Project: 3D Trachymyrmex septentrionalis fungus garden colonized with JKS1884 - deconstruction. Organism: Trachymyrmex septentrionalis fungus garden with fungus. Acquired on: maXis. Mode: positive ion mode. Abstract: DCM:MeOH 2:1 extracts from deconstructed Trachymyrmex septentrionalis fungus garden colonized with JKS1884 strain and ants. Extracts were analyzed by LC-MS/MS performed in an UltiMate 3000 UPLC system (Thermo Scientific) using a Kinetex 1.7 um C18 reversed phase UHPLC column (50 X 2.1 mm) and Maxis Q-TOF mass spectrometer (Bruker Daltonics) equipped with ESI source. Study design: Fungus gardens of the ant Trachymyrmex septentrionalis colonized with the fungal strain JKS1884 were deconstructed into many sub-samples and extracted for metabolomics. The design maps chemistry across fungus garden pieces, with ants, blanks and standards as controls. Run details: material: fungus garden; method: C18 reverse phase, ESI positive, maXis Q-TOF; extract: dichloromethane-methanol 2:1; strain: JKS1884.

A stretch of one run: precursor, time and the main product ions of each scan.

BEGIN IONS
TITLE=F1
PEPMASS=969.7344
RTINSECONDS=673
881.645 100
969.737 60
882.652 58
487.370 42
727.508 40
253.067 35
839.600 34
181.047 33
575.387 29
768.624 27
655.489 24
709.493 24
710.503 23
503.363 23
END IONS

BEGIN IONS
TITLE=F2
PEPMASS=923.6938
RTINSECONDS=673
835.609 100
836.607 57
923.698 44
611.458 26
317.202 25
905.681 22
783.566 15
906.682 15
795.581 14
807.614 14
797.602 13
670.485 12
335.216 11
697.512 11
END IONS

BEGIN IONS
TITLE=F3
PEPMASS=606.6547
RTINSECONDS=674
606.651 100
296.327 9
328.354 7
267.271 5
300.322 5
356.386 5
323.343 4
282.310 4
123.113 4
324.326 3
545.262 3
326.375 3
590.649 3
137.057 3
END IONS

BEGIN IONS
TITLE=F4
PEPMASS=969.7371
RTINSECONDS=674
881.653 100
969.739 91
839.610 88
709.465 59
882.663 53
615.421 53
840.601 48
403.275 47
181.046 46
727.506 43
602.422 43
821.589 43
449.250 40
487.373 39
END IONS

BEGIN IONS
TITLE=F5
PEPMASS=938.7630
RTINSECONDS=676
813.584 100
855.636 69
725.496 57
661.468 45
795.570 37
673.461 29
701.501 21
713.502 18
643.451 17
935.735 16
925.718 15
501.349 15
837.622 14
319.225 13
END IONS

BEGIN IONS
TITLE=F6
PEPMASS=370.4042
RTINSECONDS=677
282.313 100
300.328 63
283.322 36
370.401 19
368.429 11
284.330 11
282.281 8
184.205 7
285.329 6
301.324 6
254.287 4
226.249 4
268.295 4
241.278 3
END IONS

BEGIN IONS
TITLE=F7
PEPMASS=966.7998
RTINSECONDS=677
839.602 100
881.653 94
687.483 65
751.513 53
821.595 52
840.617 32
727.511 32
699.488 30
669.477 21
767.506 21
688.484 20
527.374 19
752.510 19
882.651 18
END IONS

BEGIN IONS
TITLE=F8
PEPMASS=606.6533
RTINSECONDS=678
606.656 100
267.272 21
340.397 7
590.684 5
370.403 5
284.323 5
355.396 5
352.381 5
352.413 5
296.332 5
356.386 5
282.317 4
496.558 4
353.397 4
END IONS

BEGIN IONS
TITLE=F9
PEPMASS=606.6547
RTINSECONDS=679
606.657 100
296.333 12
352.392 12
284.334 8
356.392 7
129.107 6
328.361 6
517.395 5
254.273 5
186.121 5
285.333 5
217.248 4
268.268 4
267.252 4
END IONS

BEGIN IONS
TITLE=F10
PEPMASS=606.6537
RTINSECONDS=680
606.653 100
323.324 7
604.669 7
282.314 6
296.329 6
352.367 5
371.407 5
590.634 4
324.328 4
301.318 4
356.391 4
286.332 3
95.093 3
267.272 3
END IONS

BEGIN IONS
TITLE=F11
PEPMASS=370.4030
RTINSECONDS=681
282.314 100
300.326 50
283.317 20
370.403 12
284.329 11
301.328 9
268.300 6
338.374 4
212.238 3
END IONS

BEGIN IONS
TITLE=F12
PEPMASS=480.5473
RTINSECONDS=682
480.549 100
356.393 11
256.299 6
323.330 4
198.238 3
98.022 3
179.075 3
137.059 2
354.372 2
403.250 2
257.286 2
365.233 2
283.312 2
END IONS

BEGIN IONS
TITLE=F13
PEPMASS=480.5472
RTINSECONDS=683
480.550 100
356.385 10
256.299 9
134.107 4
352.366 4
176.000 3
357.390 3
338.282 3
284.325 2
299.064 2
342.404 2
217.008 2
230.279 2
279.100 2
END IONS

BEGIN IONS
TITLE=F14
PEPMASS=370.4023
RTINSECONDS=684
282.314 100
300.324 55
283.316 22
301.329 13
284.329 10
370.401 6
338.375 5
268.298 5
156.176 4
226.253 4
212.237 3
END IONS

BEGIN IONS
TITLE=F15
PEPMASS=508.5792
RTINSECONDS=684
508.580 100
356.389 12
284.330 4
357.385 3
272.291 2
338.374 1
340.396 1
256.300 1
285.339 1
195.064 1
506.579 1
256.271 1
254.283 1
END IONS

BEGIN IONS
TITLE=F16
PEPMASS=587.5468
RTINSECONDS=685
587.548 100
326.386 2
END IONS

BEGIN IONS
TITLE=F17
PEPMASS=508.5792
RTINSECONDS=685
508.579 100
356.389 11
256.298 3
284.332 2
506.565 1
338.374 1
272.291 1
300.325 1
256.269 1
178.947 1
285.335 1
END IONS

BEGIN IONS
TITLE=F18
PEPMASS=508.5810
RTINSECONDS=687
508.580 100
356.388 13
256.299 4
284.330 3
357.389 2
506.560 2
338.382 1
272.293 1
285.337 1
END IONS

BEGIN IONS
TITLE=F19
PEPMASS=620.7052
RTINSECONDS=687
620.703 100
300.325 40
301.326 11
312.353 4
340.399 4
540.007 4
282.309 3
618.623 3
296.323 2
618.689 2
141.161 2
289.962 2
189.117 2
298.153 2
END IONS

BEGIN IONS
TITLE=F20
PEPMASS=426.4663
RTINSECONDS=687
424.487 100
300.325 57
338.374 33
301.328 17
356.386 14
284.333 13
282.314 12
200.239 10
240.276 9
227.250 8
339.362 8
382.436 7
340.381 7
256.307 7
END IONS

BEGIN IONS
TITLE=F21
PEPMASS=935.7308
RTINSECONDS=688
935.729 100
847.643 92
848.651 53
917.722 45
335.220 42
918.728 41
805.598 36
795.606 32
766.601 28
682.513 28
849.655 26
806.597 25
485.361 22
487.368 18
END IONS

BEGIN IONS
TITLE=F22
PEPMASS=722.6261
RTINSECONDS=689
722.627 100
340.285 3
685.431 3
357.396 2
155.114 2
341.286 2
587.550 2
719.698 1
298.321 1
380.294 1
148.095 1
369.360 1
111.121 1
400.423 1
END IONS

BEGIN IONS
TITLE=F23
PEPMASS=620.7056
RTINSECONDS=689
620.705 100
300.326 39
301.326 10
618.693 3
282.323 3
617.572 2
201.191 2
340.390 2
413.981 2
313.311 2
601.387 2
243.131 2
303.178 2
515.352 1
END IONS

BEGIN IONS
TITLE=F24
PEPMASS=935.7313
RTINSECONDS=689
847.643 100
935.740 52
848.650 50
917.722 37
805.592 37
806.596 32
335.218 30
918.725 23
487.377 23
682.512 19
766.610 18
485.360 18
849.655 17
795.600 14
END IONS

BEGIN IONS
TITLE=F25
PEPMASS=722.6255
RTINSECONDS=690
722.623 100
340.276 4
356.386 2
685.437 2
272.293 1
299.309 1
298.171 1
426.419 1
720.813 1
509.601 1
422.233 1
120.967 1
239.098 1
247.237 1
END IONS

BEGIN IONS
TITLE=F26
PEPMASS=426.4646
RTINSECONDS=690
424.486 100
300.323 70
338.378 61
356.386 36
301.329 23
426.461 17
256.298 17
282.314 15
128.143 12
339.382 12
284.326 7
341.408 7
201.243 7
272.305 6
END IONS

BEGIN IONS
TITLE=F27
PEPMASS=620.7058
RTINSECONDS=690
620.704 100
300.324 47
301.328 8
282.311 6
618.696 4
300.289 3
312.359 3
284.346 3
540.008 2
299.313 2
415.981 2
395.969 2
338.351 2
202.188 2
END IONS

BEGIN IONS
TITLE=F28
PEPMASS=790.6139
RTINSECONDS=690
722.623 100
723.633 49
420.268 26
724.628 9
184.073 8
421.281 5
END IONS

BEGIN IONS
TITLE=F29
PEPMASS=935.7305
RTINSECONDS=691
847.639 100
935.729 100
805.590 92
848.644 57
917.721 47
806.606 47
918.723 28
335.216 24
317.206 23
849.653 19
637.479 19
653.460 19
487.368 16
485.355 16
END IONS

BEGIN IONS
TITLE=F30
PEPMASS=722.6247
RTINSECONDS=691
722.622 100
685.443 3
356.379 2
181.050 1
340.271 1
399.279 1
685.189 1
314.300 1
561.367 1
130.125 1
718.777 1
703.539 1
END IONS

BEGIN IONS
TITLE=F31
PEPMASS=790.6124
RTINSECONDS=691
722.621 100
723.627 37
420.266 22
184.076 12
724.638 9
421.270 4
146.020 3
176.025 3
END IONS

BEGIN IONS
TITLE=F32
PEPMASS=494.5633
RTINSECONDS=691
494.564 100
174.187 5
254.277 5
136.967 4
300.334 4
284.333 4
450.988 4
172.131 4
479.540 4
216.233 4
316.795 4
492.539 3
327.375 3
297.105 3
END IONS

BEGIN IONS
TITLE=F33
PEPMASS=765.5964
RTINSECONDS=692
207.099 100
333.201 32
635.461 29
604.482 21
603.469 20
221.114 20
763.584 18
617.461 18
619.466 17
729.576 16
633.458 14
765.604 13
599.447 11
745.568 10
END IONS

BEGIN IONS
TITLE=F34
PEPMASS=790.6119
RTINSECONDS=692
722.622 100
723.628 36
420.267 14
184.073 7
724.591 4
725.636 4
421.267 4
724.630 4
END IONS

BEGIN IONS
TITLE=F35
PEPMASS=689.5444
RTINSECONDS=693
433.306 100
689.541 26
434.330 20
434.303 14
435.307 10
328.351 8
173.135 7
564.636 7
686.442 6
125.098 6
686.391 5
END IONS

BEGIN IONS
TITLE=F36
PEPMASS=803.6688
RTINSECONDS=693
803.669 100
734.659 12
95.087 5
199.067 5
575.411 5
737.680 5
258.104 5
735.651 5
184.067 4
205.995 4
734.607 4
195.069 4
282.053 4
736.671 4
END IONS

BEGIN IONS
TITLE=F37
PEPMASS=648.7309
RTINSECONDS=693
648.736 100
646.711 18
328.354 11
140.144 5
292.293 5
183.178 5
282.309 5
109.096 5
324.309 5
END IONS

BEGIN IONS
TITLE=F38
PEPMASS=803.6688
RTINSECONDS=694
803.670 100
734.660 13
735.669 4
801.609 4
184.074 4
799.592 3
194.997 3
459.329 3
551.462 3
157.096 3
414.215 3
735.621 3
135.005 3
377.325 3
END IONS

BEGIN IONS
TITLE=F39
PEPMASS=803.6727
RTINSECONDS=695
803.672 100
734.656 11
735.664 8
529.392 5
249.116 5
101.075 5
438.216 5
184.079 4
735.705 4
195.098 4
517.278 4
531.368 4
325.250 4
201.041 4
END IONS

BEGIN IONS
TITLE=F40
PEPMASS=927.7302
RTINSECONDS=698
927.719 100
839.640 78
840.636 53
837.625 41
615.490 39
909.715 33
838.636 32
461.353 30
613.484 27
925.731 26
797.589 25
672.490 23
773.600 22
756.580 21
END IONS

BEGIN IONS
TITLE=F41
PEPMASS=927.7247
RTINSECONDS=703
927.721 100
797.586 70
925.703 57
798.594 47
909.712 43
837.624 39
613.474 33
839.625 32
907.703 27
840.636 25
461.354 23
319.226 21
799.597 18
672.490 17
END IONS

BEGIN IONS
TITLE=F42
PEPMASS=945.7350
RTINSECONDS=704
945.737 100
461.354 64
353.158 40
240.063 37
477.352 36
549.370 33
815.605 33
377.267 31
673.498 25
689.501 24
533.372 24
742.602 22
743.604 20
281.136 20
END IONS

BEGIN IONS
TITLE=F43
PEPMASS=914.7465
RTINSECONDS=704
783.606 100
782.598 78
781.620 61
784.616 43
825.654 34
914.739 33
822.623 25
826.658 25
895.725 23
911.703 22
335.218 22
780.619 21
449.282 19
670.495 19
END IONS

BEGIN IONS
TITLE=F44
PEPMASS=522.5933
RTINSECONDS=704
522.592 100
268.293 9
239.235 8
520.559 5
270.308 5
357.398 5
244.265 5
271.325 5
328.351 5
356.383 5
520.593 4
282.319 4
301.330 4
200.205 4
END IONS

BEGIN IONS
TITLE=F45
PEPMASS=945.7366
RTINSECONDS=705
945.735 100
549.375 55
240.058 34
461.357 34
377.266 30
742.609 27
253.065 25
353.155 24
181.047 22
449.285 21
743.607 20
281.139 19
673.501 18
661.465 17
END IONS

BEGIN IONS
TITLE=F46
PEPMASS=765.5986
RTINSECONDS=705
451.355 100
452.355 29
191.068 24
177.127 23
317.279 21
523.370 16
467.350 15
337.237 15
319.219 13
201.166 13
147.115 11
411.364 11
469.364 10
423.356 10
END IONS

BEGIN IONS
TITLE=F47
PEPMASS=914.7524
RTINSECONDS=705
782.606 100
783.603 67
825.655 35
781.632 28
784.611 26
785.640 19
910.722 19
911.726 18
895.735 18
317.209 14
822.626 14
780.633 14
335.225 13
253.066 12
END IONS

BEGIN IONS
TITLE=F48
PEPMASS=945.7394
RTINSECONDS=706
945.742 100
461.361 60
549.376 51
353.156 50
377.267 47
477.355 37
181.048 37
253.070 34
449.291 33
240.061 31
742.614 31
281.136 25
673.502 22
519.363 21
END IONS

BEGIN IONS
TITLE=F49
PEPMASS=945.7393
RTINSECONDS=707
945.739 100
461.360 48
549.375 37
377.266 32
353.159 29
742.609 28
240.061 23
181.047 23
477.356 22
253.069 19
449.287 19
462.364 16
673.504 16
365.229 14
END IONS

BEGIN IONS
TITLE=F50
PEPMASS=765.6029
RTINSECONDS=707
451.354 100
635.471 50
207.100 28
452.359 22
523.374 22
191.068 21
636.475 16
177.128 14
467.366 13
317.290 11
433.338 11
229.187 10
411.359 10
393.359 10
END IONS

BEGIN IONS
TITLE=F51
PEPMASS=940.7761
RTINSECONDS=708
809.627 100
549.378 87
742.610 76
461.360 75
377.264 71
807.632 69
253.068 60
808.622 59
810.636 51
181.048 51
449.288 50
365.227 45
319.223 44
673.501 43
END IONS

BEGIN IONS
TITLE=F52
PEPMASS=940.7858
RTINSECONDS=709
809.618 100
808.617 81
807.644 65
461.359 54
240.061 52
353.155 49
549.376 44
742.604 42
783.622 36
937.738 28
533.376 27
810.622 27
806.640 27
377.266 26
END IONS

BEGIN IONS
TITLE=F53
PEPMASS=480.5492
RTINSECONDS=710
480.551 100
328.356 33
356.389 5
310.347 5
329.361 5
357.394 4
228.263 4
285.333 4
338.377 4
109.105 3
478.379 2
206.134 2
284.324 2
312.354 2
END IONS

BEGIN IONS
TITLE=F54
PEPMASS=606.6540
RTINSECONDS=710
606.653 100
352.395 9
284.330 8
604.664 6
356.393 6
328.361 5
323.332 5
267.265 5
282.320 4
340.389 4
590.657 4
341.400 4
227.132 4
296.323 3
END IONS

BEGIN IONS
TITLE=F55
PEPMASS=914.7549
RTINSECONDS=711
783.606 100
825.660 43
782.594 43
784.612 42
377.269 19
826.654 18
781.616 17
527.371 14
745.607 13
910.721 11
501.350 10
801.613 10
746.591 10
895.730 10
END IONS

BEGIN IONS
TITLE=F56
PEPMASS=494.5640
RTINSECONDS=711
494.566 100
352.359 9
324.326 7
253.043 6
111.120 6
242.292 5
236.064 5
98.096 5
186.218 5
299.302 4
492.435 4
213.039 4
272.305 4
END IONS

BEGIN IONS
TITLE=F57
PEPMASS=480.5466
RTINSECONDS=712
480.544 100
328.354 36
356.387 7
329.361 6
284.331 5
310.350 5
357.393 4
260.074 3
229.002 3
340.391 3
211.100 3
357.356 2
339.348 2
228.271 2
END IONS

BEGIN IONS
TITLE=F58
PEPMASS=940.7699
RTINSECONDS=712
815.598 100
661.464 94
809.621 52
808.613 36
643.449 31
461.358 25
810.626 23
797.587 22
575.503 21
742.599 19
501.348 18
673.482 16
940.768 16
577.368 15
END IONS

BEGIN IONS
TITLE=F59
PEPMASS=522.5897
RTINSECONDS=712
522.590 100
270.315 19
328.350 15
296.331 9
300.327 8
371.417 8
370.399 7
268.282 6
239.249 6
298.312 6
267.274 5
271.318 5
506.577 4
338.377 4
END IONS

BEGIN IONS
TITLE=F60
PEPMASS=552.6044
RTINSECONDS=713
550.615 100
552.601 60
356.388 44
296.328 41
267.268 20
314.304 13
300.323 11
338.373 10
357.391 9
535.607 8
284.326 8
298.307 8
297.338 8
324.367 6
END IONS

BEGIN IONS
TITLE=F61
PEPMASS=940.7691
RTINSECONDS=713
815.596 100
661.462 96
643.451 41
797.586 29
809.625 20
501.349 20
810.631 17
673.487 17
461.358 16
742.604 16
577.366 15
575.503 14
808.604 14
560.358 13
END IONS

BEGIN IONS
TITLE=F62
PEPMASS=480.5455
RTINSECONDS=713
480.546 100
328.356 41
329.351 9
338.371 7
310.342 5
356.396 5
478.525 4
185.216 4
284.330 4
228.267 3
357.388 3
237.105 3
395.463 3
END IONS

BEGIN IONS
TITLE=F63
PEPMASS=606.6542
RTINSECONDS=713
606.656 100
352.390 16
604.663 12
267.269 11
324.326 11
296.325 9
590.658 8
284.325 7
328.370 7
326.302 6
298.300 6
144.140 6
125.134 5
268.300 5
END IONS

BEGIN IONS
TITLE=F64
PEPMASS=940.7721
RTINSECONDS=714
661.460 100
815.598 99
797.589 33
643.451 30
809.620 29
673.469 19
577.369 17
501.347 16
461.353 16
560.363 16
575.498 16
405.220 15
573.376 13
644.457 12
END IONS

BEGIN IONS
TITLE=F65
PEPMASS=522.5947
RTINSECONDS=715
522.594 100
520.574 12
296.331 8
300.323 8
328.352 7
270.316 7
282.317 7
285.334 6
239.239 6
463.342 4
242.292 4
370.410 4
268.272 4
256.302 4
END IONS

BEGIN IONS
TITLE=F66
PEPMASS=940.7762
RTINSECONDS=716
661.459 100
815.594 90
797.587 35
643.444 34
809.617 28
501.352 25
673.464 24
742.604 23
573.378 20
577.368 17
810.627 16
461.357 16
207.098 13
405.223 13
END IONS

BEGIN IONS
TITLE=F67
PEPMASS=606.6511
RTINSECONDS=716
606.651 100
352.393 10
604.684 9
604.643 8
323.328 7
282.320 6
590.655 6
268.272 5
98.099 5
309.008 4
284.334 4
285.342 3
353.400 3
604.426 3
END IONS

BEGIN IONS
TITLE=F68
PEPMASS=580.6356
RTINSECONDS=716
578.649 100
580.636 85
300.324 32
254.292 12
268.301 10
324.358 10
338.376 9
356.404 7
562.615 7
578.555 6
284.319 6
352.385 5
296.329 5
301.336 5
END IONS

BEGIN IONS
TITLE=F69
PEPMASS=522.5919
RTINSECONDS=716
522.591 100
328.355 16
268.292 13
356.384 12
270.312 9
520.570 8
506.551 6
296.323 6
267.263 6
329.347 6
340.393 5
282.313 5
270.274 4
143.001 4
END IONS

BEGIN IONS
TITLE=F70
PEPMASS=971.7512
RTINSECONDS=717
971.750 100
687.480 78
841.618 73
842.628 49
688.480 37
527.364 35
823.609 33
669.472 28
729.523 21
670.478 21
319.218 20
843.624 20
699.513 17
824.615 17
END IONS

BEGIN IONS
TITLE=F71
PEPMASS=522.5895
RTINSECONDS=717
522.595 100
328.359 14
239.243 6
282.323 6
268.291 6
296.338 6
270.313 6
370.407 6
356.380 5
520.583 5
372.399 5
520.531 4
267.263 4
99.116 4
END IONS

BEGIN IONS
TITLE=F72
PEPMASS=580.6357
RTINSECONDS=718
578.654 100
300.325 66
580.634 43
268.302 17
324.362 13
296.332 13
352.388 11
301.331 9
339.389 8
272.294 8
327.382 7
577.631 7
285.326 7
301.308 7
END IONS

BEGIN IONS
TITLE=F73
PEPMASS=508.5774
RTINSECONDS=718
508.579 100
356.385 38
357.389 5
256.298 4
284.332 2
338.376 2
506.563 1
END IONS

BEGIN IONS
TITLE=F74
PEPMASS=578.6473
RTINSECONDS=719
578.649 100
300.324 24
324.369 11
270.309 9
352.397 8
296.335 7
301.326 5
97.106 5
576.640 5
268.301 4
298.340 4
267.260 4
306.311 4
356.389 4
END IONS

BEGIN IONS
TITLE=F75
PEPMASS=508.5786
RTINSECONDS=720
508.578 100
356.387 42
357.388 8
338.377 5
256.300 4
284.329 4
END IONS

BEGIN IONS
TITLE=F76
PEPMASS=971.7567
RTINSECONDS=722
841.620 100
711.483 88
971.753 77
883.671 70
842.617 56
884.667 47
712.488 45
729.531 32
823.606 27
489.388 24
713.499 24
527.374 22
824.621 20
505.278 20
END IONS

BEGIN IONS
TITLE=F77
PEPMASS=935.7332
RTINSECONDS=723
807.611 100
808.614 58
809.625 21
525.351 13
935.731 13
527.371 11
207.096 7
805.587 5
933.722 5
528.373 5
810.640 5
806.602 5
917.717 4
623.491 4
END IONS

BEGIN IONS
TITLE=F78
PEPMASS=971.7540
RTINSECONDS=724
883.668 100
971.753 74
841.616 66
884.665 60
711.482 54
489.393 47
842.624 32
729.529 29
712.495 29
405.298 29
823.603 26
641.438 21
253.069 21
477.316 21
END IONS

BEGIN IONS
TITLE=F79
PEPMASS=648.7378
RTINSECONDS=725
648.733 100
646.716 13
328.355 10
340.398 5
338.375 5
352.362 4
340.352 4
191.103 3
518.422 3
121.106 2
237.103 2
326.371 2
END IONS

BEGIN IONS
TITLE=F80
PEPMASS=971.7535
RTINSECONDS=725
883.662 100
971.753 83
884.667 53
841.619 44
489.393 36
405.296 34
711.488 33
729.530 28
842.620 27
953.740 22
353.155 22
885.665 20
954.740 19
823.598 19
END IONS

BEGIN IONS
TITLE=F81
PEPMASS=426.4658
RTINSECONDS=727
424.487 100
272.295 64
356.389 56
338.374 33
300.326 26
273.300 14
339.378 10
357.395 10
301.326 9
284.326 8
254.286 7
357.374 6
288.129 4
170.193 4
END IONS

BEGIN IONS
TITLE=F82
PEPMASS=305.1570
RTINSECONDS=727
305.158 100
249.906 4
183.089 4
123.079 3
208.209 3
END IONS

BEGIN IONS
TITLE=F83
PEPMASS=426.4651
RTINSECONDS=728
424.485 100
356.389 62
272.294 44
300.325 43
338.378 30
273.297 22
357.389 16
339.379 9
356.344 5
284.323 5
340.395 5
116.987 5
310.362 4
172.206 4
END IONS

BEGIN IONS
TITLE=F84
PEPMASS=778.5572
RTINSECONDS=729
603.535 100
604.537 38
184.073 37
495.404 29
341.300 24
180.136 16
605.540 13
352.151 13
306.280 13
95.088 12
198.148 11
278.115 10
263.236 9
123.114 8
END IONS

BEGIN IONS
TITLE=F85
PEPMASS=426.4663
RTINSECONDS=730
424.487 100
356.386 28
338.371 15
272.293 11
300.322 10
357.387 7
339.374 7
273.286 6
284.337 6
202.101 6
328.365 5
200.235 5
138.094 4
296.329 4
END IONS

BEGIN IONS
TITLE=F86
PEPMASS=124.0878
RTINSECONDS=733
124.089 100
107.063 13
122.093 4
109.073 4
110.084 4
108.065 3
106.064 3
121.089 3
END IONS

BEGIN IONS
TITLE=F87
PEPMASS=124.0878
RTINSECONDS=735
124.088 100
107.060 10
95.061 6
104.053 6
122.085 5
121.089 5
END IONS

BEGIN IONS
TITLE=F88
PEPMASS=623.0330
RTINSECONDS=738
623.028 100
540.003 81
477.989 45
558.022 38
393.971 24
455.988 23
226.950 21
331.955 17
216.925 17
620.696 17
415.978 15
413.979 12
475.996 11
478.979 11
END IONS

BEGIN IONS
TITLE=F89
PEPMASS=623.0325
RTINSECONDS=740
623.033 100
540.006 78
477.989 30
558.016 29
455.982 27
475.993 26
226.950 21
393.971 13
541.005 13
415.975 12
413.977 12
351.958 10
216.925 7
329.953 7
END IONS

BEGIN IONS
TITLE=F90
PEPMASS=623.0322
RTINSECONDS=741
540.004 100
623.031 96
477.988 40
558.015 37
475.991 27
393.967 26
455.985 14
415.969 14
311.948 13
541.013 11
309.949 11
333.947 10
289.943 10
478.990 10
END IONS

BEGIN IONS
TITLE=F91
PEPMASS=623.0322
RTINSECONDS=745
540.004 100
623.032 82
477.989 42
558.015 35
455.990 20
393.966 19
415.974 17
413.979 15
475.995 15
331.952 12
541.005 11
351.956 10
287.949 7
457.993 7
END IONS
